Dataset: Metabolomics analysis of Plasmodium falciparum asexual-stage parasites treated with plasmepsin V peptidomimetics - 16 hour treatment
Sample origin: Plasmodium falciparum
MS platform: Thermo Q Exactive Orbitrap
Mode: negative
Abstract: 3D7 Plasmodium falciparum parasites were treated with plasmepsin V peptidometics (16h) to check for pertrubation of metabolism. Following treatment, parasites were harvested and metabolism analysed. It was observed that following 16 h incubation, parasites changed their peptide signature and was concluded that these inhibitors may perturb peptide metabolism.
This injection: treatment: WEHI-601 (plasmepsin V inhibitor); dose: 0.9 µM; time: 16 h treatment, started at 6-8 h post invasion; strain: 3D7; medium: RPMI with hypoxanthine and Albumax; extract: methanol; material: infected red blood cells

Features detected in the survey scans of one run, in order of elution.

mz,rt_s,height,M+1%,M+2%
252.892,1632,1.8e5,-,-
302.866,1632,1.1e5,-,-
335.852,1633,8.0e4,-,-
244.904,1633,7.2e4,21,-
285.878,1634,1.6e5,-,-
322.862,1634,1.5e5,-,-
296.884,1634,1.0e5,-,-
362.855,1634,7.9e4,-,-
140.966,1634,5.5e4,-,-
355.849,1635,5.2e4,-,-
388.834,1636,1.2e5,9,-
280.906,1636,4.4e4,-,-
255.901,1637,2.4e5,-,-
305.875,1637,1.2e5,11,8
202.919,1637,1.2e5,-,-
196.936,1637,6.2e4,-,-
297.886,1637,4.6e4,-,-
235.905,1638,2.8e5,-,-
338.861,1638,1.1e5,-,-
358.857,1638,8.7e4,-,-
428.827,1638,7.0e4,-,-
247.911,1638,5.1e4,36,-
180.958,1638,5.0e4,-,-
391.843,1639,7.9e4,-,-
411.839,1639,7.0e4,-,-
494.799,1639,5.6e4,-,-
306.897,1640,1.4e5,-,-
368.872,1640,5.3e4,-,-
246.930,1640,4.9e4,-,-
341.869,1641,1.9e5,8,6
238.913,1641,1.4e5,-,-
344.878,1642,2.1e5,7,-
311.892,1642,2.1e5,5,-
308.883,1642,2.1e5,-,-
500.815,1642,1.8e5,8,-
434.844,1642,1.7e5,8,-
361.865,1642,1.6e5,-,-
364.874,1642,1.5e5,7,-
397.860,1642,1.3e5,-,-
258.909,1642,1.2e5,-,-
414.847,1642,1.0e5,13,-
447.834,1642,8.8e4,15,-
417.856,1642,8.2e4,-,-
450.843,1642,7.9e4,-,-
467.829,1642,6.8e4,-,-
464.821,1642,6.1e4,30,-
333.884,1642,5.4e4,-,-
367.882,1642,5.2e4,-,-
497.807,1642,4.6e4,-,-
553.797,1642,4.5e4,-,-
606.780,1643,5.3e4,-,-
300.894,1643,4.6e4,22,-
94.981,1646,2.6e5,-,-
146.966,1646,4.9e4,-,-
136.052,1647,4.4e4,-,-
109.041,1648,4.9e4,-,-
294.179,1649,1.6e5,14,-
278.148,1649,5.1e4,-,-
236.106,1649,4.6e4,-,-
172.958,1650,5.5e4,-,-
106.041,1650,4.4e4,-,-
225.203,1650,4.4e4,-,-
158.944,1651,4.8e4,-,-
135.945,1652,5.4e4,-,-
532.259,1652,4.4e4,-,-
436.845,1654,6.7e4,-,-
451.278,1654,6.5e4,-,-
370.873,1654,6.1e4,-,-
312.011,1654,5.8e4,-,-
264.908,1655,6.4e4,-,-
225.198,1655,5.6e4,-,-
258.909,1655,5.2e4,-,-
344.878,1656,8.4e4,-,-
224.916,1656,7.3e4,-,-
311.892,1656,7.3e4,-,-
397.860,1656,6.9e4,-,-
330.880,1656,5.2e4,-,-
347.886,1657,2.6e5,-,-
367.882,1657,1.8e5,-,-
364.874,1657,6.3e4,-,-
401.871,1657,6.1e4,-,-
417.858,1657,4.8e4,-,-
612.798,1658,2.3e5,-,-
484.850,1658,2.0e5,-,-
116.929,1658,1.4e5,-,-
824.728,1658,1.2e5,-,-
930.691,1658,5.6e4,-,-
714.478,1658,4.5e4,-,-
96.970,1659,1.9e5,-,-
112.986,1659,1.9e5,-,-
715.474,1659,4.6e4,-,-
281.140,1659,4.5e4,-,-
335.900,1659,4.4e4,-,-
336.898,1659,4.4e4,-,-
183.139,1659,4.4e4,-,-
286.890,1659,4.4e4,-,-
185.155,1660,1.1e5,-,-
718.762,1660,9.5e4,-,-
199.007,1660,9.4e4,-,-
257.176,1660,8.5e4,-,-
